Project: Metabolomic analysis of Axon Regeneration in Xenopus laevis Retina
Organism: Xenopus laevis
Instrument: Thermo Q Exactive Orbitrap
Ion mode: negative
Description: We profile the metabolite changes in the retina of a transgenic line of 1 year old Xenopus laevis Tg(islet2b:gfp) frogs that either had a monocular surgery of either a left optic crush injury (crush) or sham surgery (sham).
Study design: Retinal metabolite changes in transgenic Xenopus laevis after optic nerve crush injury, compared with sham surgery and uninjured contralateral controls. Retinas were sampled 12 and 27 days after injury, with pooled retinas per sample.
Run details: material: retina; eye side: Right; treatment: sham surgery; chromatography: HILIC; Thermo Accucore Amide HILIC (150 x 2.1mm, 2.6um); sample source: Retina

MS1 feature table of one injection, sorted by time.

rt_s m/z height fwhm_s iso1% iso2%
204 224.8269 1.2e4 8 - -
204 163.8464 1.2e4 7 - -
204 87.7215 1.0e4 4 - -
204 143.8643 9.8e3 7 - -
204 413.6507 9.5e3 5 - -
204 245.9475 9.3e3 16 - -
204 161.8492 9.1e3 8 - -
204 126.9041 8.8e3 17 - -
204 145.0499 8.2e3 10 - -
204 124.9541 6.8e3 9 - -
204 301.1006 6.8e3 6 - -
204 163.9850 6.7e3 20 - -
204 326.1881 6.5e3 7 - -
204 473.7075 6.5e3 6 - -
204 300.0938 6.4e3 4 - -
204 635.6692 5.0e3 10 - -
206 142.8958 4.3e4 8 - -
206 182.8963 2.6e4 8 - -
206 195.8059 2.5e4 7 - -
206 199.7998 1.4e4 9 - -
206 218.0878 1.3e4 12 - -
206 308.9647 1.2e4 9 - -
206 174.8643 7.8e3 12 - -
206 216.8769 7.3e3 12 - -
206 161.8646 6.7e3 9 - -
206 114.0164 5.1e3 6 - -
207 382.1640 3.8e4 7 - -
207 252.0145 1.5e4 9 - -
207 436.0720 1.3e4 8 - -
207 203.8442 8.4e3 12 - -
207 182.0221 8.4e3 10 - -
207 128.8772 8.1e3 10 - -
207 197.8895 6.9e3 6 - -
207 159.0067 6.9e3 13 - -
207 192.0510 6.6e3 10 - -
207 423.2229 5.2e3 12 - -
208 158.8701 8.1e3 14 - -
209 107.9927 2.2e4 4 - -
209 226.9783 5.7e3 14 - -
211 257.8194 9.5e4 6 - -
211 255.8223 9.3e4 6 - -
211 156.0560 6.8e4 6 - -
211 259.8165 4.2e4 5 - -
211 161.8417 4.0e4 6 - -
211 224.8034 4.0e4 7 - -
211 201.1223 3.6e4 6 - -
211 293.0896 2.5e4 6 - -
211 172.0789 2.3e4 4 - -
211 169.8734 1.6e4 6 - -
211 486.0688 6.0e3 16 - -
211 84.0078 4.4e3 19 - -
213 172.0269 1.2e4 8 - -
213 267.9533 5.2e3 7 - -
214 159.8682 4.2e4 4 - -
214 158.8701 7.3e3 7 - -
215 197.9225 4.7e3 5 - -
218 135.9701 6.2e4 3 - -
218 91.0041 4.3e4 5 - -
218 105.0182 4.2e4 4 - -
218 118.0135 3.6e4 10 - -
218 105.9593 3.2e4 9 - -
218 102.9557 3.0e4 14 - -
218 231.0710 2.2e4 13 - -
218 118.9298 2.1e4 12 - -
218 131.0353 1.1e4 7 - -
218 258.0550 4.9e3 8 - -
218 231.9837 4.7e3 5 - -
220 309.9587 5.0e4 10 - -
220 195.8053 2.7e4 13 - -
221 186.0014 7.1e4 6 - -
221 248.9607 4.5e4 4 - -
221 107.9927 3.4e4 12 - -
221 185.8651 2.7e4 6 - -
221 316.9483 2.4e4 7 - -
221 172.0959 2.0e4 6 - -
221 258.9161 1.5e4 12 - -
221 187.8622 1.3e4 5 - -
221 164.9277 1.1e4 8 - -
221 429.1452 8.8e3 6 - -
221 635.6151 7.5e3 8 - -
222 418.0813 4.7e4 9 - -
222 105.0182 3.2e4 6 - -
222 87.7178 8.4e3 10 - -
222 203.8440 8.0e3 10 - -
222 993.3174 7.3e3 10 - -
222 456.6740 6.0e3 12 - -
223 159.8687 1.1e5 12 - -
223 139.0011 1.1e5 12 - -
223 125.8993 1.0e5 10 9 -
223 172.0840 1.0e5 7 - -
223 439.6848 1.0e5 9 - -
223 148.0065 9.9e4 12 - -
223 178.8149 7.6e4 10 - -
223 135.9701 7.4e4 5 - -
223 224.8034 7.4e4 8 - -
223 211.0649 7.3e4 12 - -
223 246.1250 7.2e4 10 - -
223 345.1838 7.2e4 9 - -
223 163.8388 7.2e4 10 - -
223 443.6789 6.3e4 6 - -
